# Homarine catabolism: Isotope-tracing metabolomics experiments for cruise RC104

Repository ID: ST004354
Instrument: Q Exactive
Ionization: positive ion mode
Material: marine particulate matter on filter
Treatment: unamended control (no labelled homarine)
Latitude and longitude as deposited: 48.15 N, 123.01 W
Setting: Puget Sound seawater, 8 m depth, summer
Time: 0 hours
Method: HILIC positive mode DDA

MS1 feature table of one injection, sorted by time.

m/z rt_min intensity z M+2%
278.2110 7.70 9.3e3 - -
192.1228 7.72 1.6e4 - -
175.1157 7.72 1.3e4 - -
231.0281 7.74 2.2e4 - -
182.1174 7.74 1.5e4 - -
187.1075 7.74 1.2e4 - -
211.1075 7.76 2.0e4 - -
231.1336 7.76 1.2e4 - -
167.0676 7.76 1.1e4 - -
86.0799 7.76 1.0e4 - -
118.0608 7.78 3.1e4 - -
329.2794 7.78 2.3e4 - -
118.1218 7.78 1.6e4 - -
89.0714 7.78 1.4e4 - -
152.0562 7.81 2.4e4 - -
117.9949 7.81 2.4e4 - -
130.0498 7.81 2.3e4 - -
111.0442 7.81 2.2e4 - -
120.0958 7.81 2.1e4 - -
118.1171 7.81 1.7e4 - -
118.1474 7.83 1.6e4 - -
191.1388 7.83 1.5e4 - -
118.1766 7.85 2.7e4 - -
151.0114 7.85 2.1e4 - -
118.1669 7.85 2.1e4 - -
195.0878 7.85 1.9e4 - -
356.1909 7.85 1.8e4 - -
117.9679 7.85 1.7e4 - -
212.0738 7.85 1.0e4 - -
235.1648 7.87 2.7e4 - -
124.0039 7.87 2.3e4 - -
104.0531 7.87 1.8e4 - -
226.9362 7.87 1.1e4 - -
60.0580 7.89 2.6e4 - -
102.0552 7.89 2.2e4 - -
155.0538 7.89 2.1e4 - -
165.0636 7.89 1.7e4 - -
195.1223 7.89 1.5e4 - -
336.3255 7.89 1.4e4 - -
162.9289 7.89 1.4e4 - -
172.0967 7.89 1.4e4 - -
224.1642 7.89 1.3e4 - -
133.0719 7.91 2.9e4 - -
66.0345 7.91 2.2e4 - -
384.3578 7.91 1.8e4 - -
355.3675 7.91 1.7e4 - -
118.2054 7.93 3.5e4 - -
156.9905 7.93 3.2e4 - -
206.0249 7.93 2.0e4 - -
202.9178 7.93 2.0e4 - -
215.0885 7.93 1.6e4 - -
116.1071 7.93 1.5e4 - -
118.0576 7.93 1.5e4 - -
197.1283 7.93 1.4e4 - -
91.0421 7.93 1.1e4 - -
275.0906 7.96 3.2e4 - -
273.2531 7.96 2.2e4 - -
243.2065 7.96 1.8e4 - -
203.9555 7.96 1.4e4 - -
158.1650 7.98 3.6e4 - -
61.0403 7.98 3.6e4 - -
164.0565 7.98 2.6e4 - -
182.0671 7.98 9.8e3 - -
268.1037 8.00 3.5e4 - -
213.0943 8.00 2.0e4 - -
95.0494 8.00 2.0e4 - -
166.0497 8.00 1.8e4 - -
492.3231 8.00 1.6e4 - -
316.1610 8.00 1.5e4 - -
216.0953 8.00 1.2e4 - -
256.1289 8.02 3.1e4 - -
536.1644 8.02 1.5e4 - -
288.2893 8.02 1.3e4 - -
137.9837 8.05 3.1e4 - -
78.9562 8.05 1.9e4 - -
133.0635 8.05 1.7e4 - -
237.9870 8.05 1.5e4 - -
166.1072 8.05 1.3e4 - -
119.0604 8.05 1.2e4 - -
216.0947 8.05 9.3e3 - -
270.1478 8.05 8.6e3 - -
304.2841 8.05 7.1e3 - -
318.1117 8.07 3.5e4 - -
118.1110 8.07 2.7e4 - -
145.9853 8.07 1.7e4 - -
165.0638 8.07 1.6e4 - -
96.0448 8.09 1.6e4 - -
98.0716 8.09 1.3e4 - -
118.1046 8.09 1.3e4 - -
63.0641 8.09 1.1e4 - -
184.1331 8.09 1.0e4 - -
164.9812 8.09 8.7e3 - -
708.5104 8.09 8.4e3 - -
291.0692 8.12 2.7e4 - -
104.0372 8.12 1.1e4 - -
220.1694 8.12 9.8e3 - -
186.1851 8.12 9.7e3 - -
261.9458 8.12 9.3e3 - -
143.0664 8.12 7.5e3 - -
247.1648 8.12 7.2e3 - -
